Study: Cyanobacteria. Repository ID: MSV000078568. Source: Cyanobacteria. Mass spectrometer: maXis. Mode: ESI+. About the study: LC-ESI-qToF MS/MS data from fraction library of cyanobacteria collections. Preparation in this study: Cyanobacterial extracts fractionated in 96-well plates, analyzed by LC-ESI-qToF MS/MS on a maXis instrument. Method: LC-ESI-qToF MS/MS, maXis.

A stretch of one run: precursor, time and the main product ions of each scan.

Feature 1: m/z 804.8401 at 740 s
115.089/13
146.190/100
159.045/20
217.037/9
227.061/49
228.065/9
331.376/9
363.101/26
374.408/9
431.118/29
499.141/16
567.157/14
635.192/16
667.189/10
676.767/12
693.620/9
734.004/13
735.016/9
735.993/14
741.762/10
801.934/9
802.778/9

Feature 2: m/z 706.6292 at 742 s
159.003/31
193.128/19
227.005/100
228.014/18
242.984/18
363.019/61
431.016/57
432.032/22
433.035/30
495.677/18
496.382/20
499.022/28
569.036/18
612.037/19
636.234/18
663.607/26
664.624/19
688.802/18
703.754/21
703.815/23
704.724/19
704.865/18

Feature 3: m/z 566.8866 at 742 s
142.182/6
159.002/32
160.009/9
172.162/6
227.005/100
230.145/7
252.936/6
291.261/7
295.008/18
363.013/58
364.028/8
373.176/5
431.019/42
460.391/8
467.655/10
492.977/5
502.990/6
521.714/6
521.764/6
523.676/5
533.672/5
548.703/10

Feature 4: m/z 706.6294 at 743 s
158.964/13
159.967/4
185.020/4
226.951/33
227.956/7
243.951/4
294.937/6
362.928/9
391.351/4
428.219/4
430.914/30
432.925/4
466.531/6
495.261/10
500.987/4
552.333/4
566.885/8
567.884/5
607.419/4
635.404/4
663.459/4
706.634/100

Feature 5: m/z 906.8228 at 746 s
158.964/16
226.949/100
227.955/4
294.934/4
362.924/23
430.911/9
494.568/5
498.900/11
566.890/10
567.898/5
634.873/22
702.859/17
706.625/13
770.847/22
771.838/4
771.913/4
773.927/4
838.837/5
839.831/4
902.710/4
903.553/7
904.558/7

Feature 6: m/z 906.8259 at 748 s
158.965/18
226.952/100
362.925/28
430.917/20
432.924/5
494.562/7
495.572/5
498.903/14
500.899/6
566.892/17
634.876/33
702.862/25
703.867/5
706.633/12
707.638/7
708.636/7
770.849/29
771.870/7
838.848/11
903.565/10
904.766/5
906.818/6

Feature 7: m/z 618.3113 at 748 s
226.951/17
241.041/8
297.095/11
315.059/54
316.057/19
317.053/40
318.062/9
319.038/15
333.068/100
334.070/14
335.065/39
341.195/9
356.079/13
521.225/71
522.226/27
523.227/43
577.285/46
578.289/36
579.289/28
580.290/18
615.580/12
616.494/11

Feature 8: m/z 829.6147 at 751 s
150.130/9
158.960/36
216.917/9
226.951/54
279.192/8
294.940/8
295.200/8
362.924/10
430.902/10
466.524/8
467.552/11
552.422/12
556.859/9
566.887/9
573.407/11
582.752/11
624.839/13
625.880/10
692.832/13
702.877/10
827.667/11
829.614/100
